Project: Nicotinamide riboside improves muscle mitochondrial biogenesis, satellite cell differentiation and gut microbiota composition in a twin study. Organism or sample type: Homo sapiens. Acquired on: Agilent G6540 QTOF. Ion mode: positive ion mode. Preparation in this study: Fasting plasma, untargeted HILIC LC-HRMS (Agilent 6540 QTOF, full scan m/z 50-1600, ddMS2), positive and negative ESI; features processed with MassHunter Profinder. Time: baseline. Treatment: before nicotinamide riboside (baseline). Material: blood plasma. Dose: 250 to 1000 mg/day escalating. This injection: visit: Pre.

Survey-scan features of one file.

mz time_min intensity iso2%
615.487 2.03 8.4e2 -
402.234 2.03 7.4e2 -
658.360 2.03 6.3e2 -
680.340 2.03 6.1e2 -
535.318 2.03 5.2e2 -
256.176 2.03 5.0e2 -
601.268 2.04 8.9e2 -
257.223 2.04 4.6e2 -
153.138 2.04 4.1e2 -
283.174 2.05 7.3e2 -
1005.590 2.05 7.1e2 -
346.129 2.05 4.3e2 -
534.316 2.06 1.8e3 -
145.985 2.06 9.1e2 -
760.579 2.06 8.0e2 -
983.608 2.06 6.2e2 -
242.223 2.06 6.1e2 -
259.103 2.06 5.3e2 -
520.279 2.06 5.1e2 -
272.232 2.06 4.5e2 -
672.292 2.06 4.2e2 -
708.499 2.06 4.1e2 -
180.102 2.07 7.7e2 -
333.301 2.07 7.0e2 -
312.164 2.07 5.2e2 -
522.259 2.08 1.3e3 -
358.208 2.08 1.1e3 -
112.051 2.08 7.7e2 -
323.169 2.08 6.6e2 -
59.060 2.08 6.2e2 -
177.138 2.08 5.5e2 -
961.626 2.08 4.6e2 -
142.097 2.08 4.3e2 -
248.093 2.09 2.0e3 -
247.108 2.09 1.1e3 -
378.176 2.09 9.4e2 -
363.311 2.09 7.5e2 -
981.591 2.09 7.3e2 -
129.066 2.09 7.3e2 -
959.609 2.09 6.9e2 -
147.077 2.10 8.6e2 -
518.264 2.10 6.9e2 -
301.138 2.10 5.7e2 -
136.074 2.10 4.3e2 -
408.331 2.11 5.3e2 -
251.182 2.11 4.5e2 -
584.473 2.12 1.5e3 -
126.066 2.13 1.4e3 -
656.314 2.13 7.0e2 -
155.117 2.13 6.3e2 -
195.147 2.13 4.6e2 -
272.235 2.13 4.5e2 -
352.322 2.13 3.9e2 -
468.309 2.14 6.6e2 -
314.181 2.15 1.3e3 -
334.140 2.15 5.9e2 -
979.575 2.15 4.3e2 -
298.115 2.16 2.1e3 -
955.579 2.16 1.9e3 -
516.247 2.16 1.4e3 -
977.562 2.16 1.0e3 -
333.146 2.16 7.4e2 -
359.121 2.16 7.1e2 -
523.261 2.16 6.4e2 -
567.180 2.16 4.8e2 -
166.072 2.16 4.1e2 -
697.338 2.17 1.6e3 -
357.687 2.17 1.3e3 -
322.286 2.17 7.0e2 -
156.113 2.17 5.8e2 -
202.180 2.17 4.2e2 -
111.055 2.17 3.9e2 -
312.155 2.18 4.7e2 -
665.459 2.18 4.4e2 -
149.106 2.18 4.4e2 -
229.201 2.18 4.0e2 -
931.578 2.19 6.2e2 -
347.314 2.19 4.9e2 -
199.181 2.19 4.8e2 -
746.560 2.19 4.6e2 -
243.206 2.19 4.3e2 -
365.344 2.19 3.8e2 -
245.188 2.20 1.4e3 -
227.173 2.20 1.1e3 -
440.381 2.20 3.9e2 -
953.558 2.20 3.8e2 -
230.139 2.21 1.2e3 -
193.142 2.21 6.4e2 -
498.258 2.22 1.3e3 -
226.159 2.22 1.2e3 -
428.385 2.22 6.8e2 -
601.471 2.22 5.4e2 -
196.142 2.22 4.8e2 -
688.519 2.22 4.6e2 -
229.196 2.23 6.2e2 -
385.349 2.23 4.7e2 -
256.173 2.23 4.3e2 -
199.129 2.24 8.1e2 -
147.983 2.24 5.1e2 -
183.148 2.24 4.2e2 -
172.133 2.24 4.0e2 -
266.118 2.25 7.0e2 -
271.092 2.26 1.5e3 -
680.340 2.27 1.5e3 -
658.357 2.27 8.6e2 -
672.523 2.27 5.7e2 -
502.285 2.27 4.3e2 -
90.092 2.27 4.3e2 -
452.277 2.28 7.7e2 -
378.323 2.28 6.8e2 -
391.283 2.28 5.9e2 -
396.358 2.28 4.5e2 -
296.150 2.29 1.2e3 -
283.174 2.29 6.0e2 -
702.527 2.29 4.4e2 -
123.055 2.29 3.9e2 -
299.140 2.30 1.3e3 -
169.132 2.30 4.2e2 -
518.318 2.31 4.6e2 -
195.147 2.31 4.6e2 -
354.337 2.31 4.1e2 -
466.299 2.32 1.1e3 -
302.197 2.32 7.6e2 -
142.097 2.32 5.4e2 -
59.060 2.32 5.1e2 -
148.112 2.32 5.0e2 -
157.170 2.32 5.0e2 -
488.278 2.32 3.9e2 -
542.428 2.33 4.8e2 -
541.453 2.34 7.2e2 -
111.092 2.34 4.0e2 -
614.484 2.35 1.6e3 -
122.054 2.35 8.1e2 -
312.157 2.35 5.9e2 -
316.321 2.35 5.9e2 -
498.399 2.35 4.1e2 -
250.144 2.36 1.4e3 -
237.232 2.36 5.8e2 -
272.232 2.36 5.3e2 -
133.077 2.36 4.7e2 -
429.339 2.36 4.1e2 -
659.514 2.37 5.5e2 -
257.222 2.37 4.8e2 -
270.158 2.38 7.9e2 -
364.306 2.38 4.3e2 -
364.141 2.38 4.1e2 -
251.187 2.38 4.0e2 -
145.077 2.38 3.8e2 -
155.082 2.39 1.0e3 -
213.196 2.39 6.2e2 -
90.935 2.39 5.5e2 -
372.275 2.39 5.5e2 -
663.454 2.40 2.3e3 -
227.176 2.40 1.1e3 -
322.284 2.40 6.0e2 -
195.186 2.40 5.7e2 -
300.202 2.40 4.3e2 -
484.403 2.40 4.2e2 -
327.201 2.40 3.8e2 -
391.284 2.41 5.8e2 -
363.308 2.41 5.5e2 -
131.162 2.41 4.7e2 -
243.288 2.42 8.9e2 -
265.116 2.42 7.2e2 -
325.205 2.42 5.5e2 -
388.259 2.42 4.3e2 -
288.229 2.42 3.8e2 -
226.182 2.43 8.4e2 -
391.342 2.43 6.8e2 -
114.091 2.43 5.8e2 -
688.520 2.43 4.6e2 -
408.332 2.43 4.5e2 -
147.983 2.43 3.8e2 -
251.153 2.43 3.8e2 -
129.102 2.44 9.6e2 -
157.133 2.44 8.8e2 -
114.054 2.44 7.4e2 -
381.341 2.44 6.4e2 -
181.170 2.44 5.0e2 -
523.286 2.44 4.5e2 -
615.487 2.45 6.5e2 -
234.222 2.45 5.5e2 -
227.173 2.46 1.4e3 -
146.117 2.46 1.3e3 -
272.234 2.46 7.1e2 -
199.131 2.46 6.1e2 -
280.237 2.46 5.0e2 -
172.097 2.46 4.8e2 -
497.343 2.47 8.1e2 -
522.354 2.47 5.4e2 -
326.145 2.47 5.1e2 -
210.158 2.48 5.0e2 -
158.117 2.49 9.9e2 -
488.299 2.49 8.5e2 -
601.470 2.49 5.3e2 -
171.149 2.49 4.9e2 -
675.676 2.49 4.2e2 -
466.317 2.50 8.4e2 -
448.306 2.50 8.0e2 -
155.118 2.50 6.2e2 -
430.293 2.50 5.5e2 -
283.176 2.50 5.1e2 -
453.401 2.51 7.6e2 -
139.050 2.51 6.9e2 -
454.376 2.51 4.3e2 -
136.050 2.52 5.7e2 -
385.351 2.52 5.0e2 -
347.315 2.52 4.7e2 -
510.357 2.52 3.9e2 -
428.382 2.53 7.5e2 -
213.140 2.53 4.7e2 -
760.573 2.53 3.8e2 -
308.294 2.54 1.8e3 -
378.324 2.54 6.6e2 -
365.343 2.54 5.9e2 -
585.475 2.54 5.1e2 -
483.408 2.56 1.5e3 -
181.133 2.56 7.5e2 -
195.146 2.56 4.2e2 -
244.261 2.56 3.9e2 -
325.200 2.56 3.8e2 -
279.171 2.57 9.8e2 -
203.064 2.57 6.5e2 -
260.152 2.57 5.3e2 -
170.129 2.57 5.2e2 -
659.509 2.57 4.3e2 -
330.099 2.57 4.3e2 -
288.090 2.57 4.3e2 -
64.016 2.58 1.7e3 -
122.081 2.58 1.5e3 -
142.097 2.58 7.4e2 -
206.190 2.58 5.9e2 -
214.179 2.58 4.8e2 -
256.173 2.58 4.6e2 -
162.126 2.58 4.3e2 -
195.123 2.59 1.6e3 -
259.013 2.59 1.1e3 -
422.347 2.59 5.2e2 -
386.124 2.59 5.1e2 -
119.089 2.59 4.7e2 -
190.050 2.60 1.5e3 -
358.091 2.60 8.2e2 -
363.310 2.60 7.2e2 -
178.090 2.60 6.3e2 -
302.197 2.61 1.7e3 -
243.135 2.61 9.1e2 -
319.284 2.61 4.6e2 -
315.087 2.61 4.1e2 -
428.386 2.62 9.0e2 -
174.998 2.62 9.0e2 -
396.354 2.62 5.3e2 -
344.227 2.62 4.2e2 -
760.582 2.62 4.0e2 -
227.211 2.62 3.9e2 -
557.445 2.63 6.7e2 -
309.298 2.63 5.2e2 -
170.126 2.63 4.4e2 -
251.183 2.63 4.3e2 -
629.503 2.63 4.2e2 -
395.356 2.64 1.4e3 -
359.125 2.64 9.0e2 -
203.066 2.64 6.9e2 -
208.132 2.64 4.5e2 -
408.333 2.64 4.0e2 -
209.103 2.65 1.1e3 -
195.185 2.65 7.1e2 -
146.117 2.65 6.0e2 -
406.204 2.65 5.0e2 -
231.085 2.66 6.2e2 -
257.219 2.66 4.3e2 -
105.954 2.67 1.5e3 -
251.156 2.67 4.9e2 -
528.437 2.67 3.9e2 -
520.341 2.68 5.5e2 -
59.060 2.68 4.6e2 -
111.055 2.68 4.5e2 -
472.371 2.68 4.2e2 -
299.140 2.69 1.1e3 -
114.055 2.69 6.8e2 -
237.231 2.69 5.8e2 -
133.077 2.69 4.8e2 -
223.219 2.69 4.7e2 -
266.174 2.69 4.7e2 -
199.129 2.70 1.0e3 -
226.179 2.70 7.4e2 -
283.174 2.70 4.9e2 -
289.292 2.70 4.8e2 -
497.144 2.70 4.0e2 -
316.322 2.71 7.0e2 -
688.523 2.71 5.5e2 -
492.185 2.71 4.3e2 -
364.307 2.71 4.1e2 -
340.352 2.71 3.8e2 -
682.358 2.72 1.3e3 -
239.150 2.72 1.1e3 -
213.197 2.72 7.0e2 -
141.101 2.72 4.4e2 -
111.092 2.72 4.2e2 -
660.375 2.73 1.2e3 -
282.279 2.73 8.2e2 -
122.081 2.74 1.1e3 -
122.096 2.74 1.0e3 -
192.101 2.74 8.6e2 -
385.349 2.74 4.8e2 -
396.361 2.74 4.7e2 -
260.872 2.74 4.1e2 -
440.379 2.75 4.9e2 -
242.222 2.76 6.3e2 -
565.566 2.76 6.0e2 -
181.168 2.76 4.5e2 -
354.341 2.76 4.3e2 -
243.207 2.77 5.6e2 -
123.055 2.77 4.9e2 -
137.046 2.77 4.1e2 -
664.457 2.78 1.5e3 -
208.170 2.78 4.8e2 -
409.371 2.79 7.5e2 -
318.191 2.79 5.6e2 -
496.341 2.80 6.9e2 -
262.252 2.80 6.4e2 -
490.208 2.80 6.2e2 -
169.134 2.80 3.8e2 -
659.513 2.81 5.7e2 -
158.118 2.82 1.5e3 -
243.136 2.82 7.8e2 -
887.568 2.82 6.4e2 -
164.128 2.82 5.1e2 -
150.112 2.82 4.9e2 -
454.371 2.82 3.8e2 -
909.548 2.83 1.9e3 28
931.529 2.83 6.6e2 -
257.223 2.83 5.8e2 -
300.202 2.83 4.6e2 -
251.184 2.83 4.4e2 -
708.503 2.83 4.0e2 -
384.347 2.84 1.6e3 -
276.196 2.84 1.1e3 -
336.312 2.84 9.5e2 -
351.328 2.84 7.2e2 -
157.170 2.84 6.1e2 -
234.222 2.84 5.8e2 -
131.163 2.84 5.7e2 -
565.565 2.84 5.4e2 -
391.284 2.84 5.2e2 -
244.262 2.84 4.1e2 -
227.174 2.85 1.2e3 -
336.316 2.85 1.0e3 -
625.519 2.85 7.8e2 -
226.179 2.85 6.9e2 -
907.531 2.85 5.8e2 -
193.143 2.85 5.2e2 -
172.095 2.85 4.7e2 -
285.298 2.86 9.4e2 -
199.130 2.86 8.4e2 -
422.347 2.86 3.8e2 -
195.185 2.87 6.5e2 -
155.117 2.87 5.5e2 -
208.134 2.87 4.0e2 -
139.051 2.88 5.1e2 -
180.102 2.88 4.7e2 -
156.113 2.88 4.1e2 -
556.442 2.89 1.9e3 -
325.201 2.89 4.5e2 -
206.189 2.89 4.3e2 -
782.570 2.89 4.0e2 -
586.454 2.89 3.9e2 -
664.452 2.90 9.0e2 -
541.449 2.90 7.1e2 -
408.330 2.90 4.7e2 -
708.493 2.90 4.1e2 -
143.118 2.91 1.3e3 -
244.191 2.91 1.1e3 -
158.154 2.91 7.8e2 -
628.499 2.91 7.5e2 -
312.158 2.91 6.2e2 -
89.059 2.91 5.5e2 -
623.501 2.91 4.2e2 -
364.143 2.91 4.1e2 -
334.136 2.91 3.8e2 -
702.537 2.92 5.9e2 -
385.350 2.93 5.2e2 -
520.338 2.93 5.0e2 -
386.122 2.93 4.8e2 -
347.317 2.93 4.1e2 -
196.142 2.93 4.0e2 -
311.315 2.94 9.6e2 -
881.516 2.94 5.0e2 -
181.134 2.94 4.7e2 -
153.139 2.94 4.4e2 -
166.086 2.94 4.3e2 -
708.496 2.94 4.2e2 -
599.504 2.95 6.9e2 -
426.206 2.95 5.0e2 -
242.224 2.95 4.5e2 -
672.523 2.95 4.4e2 -
138.091 2.95 4.2e2 -
365.344 2.96 6.0e2 -
141.103 2.96 4.7e2 -
601.474 2.96 4.0e2 -
80.948 2.96 4.0e2 -
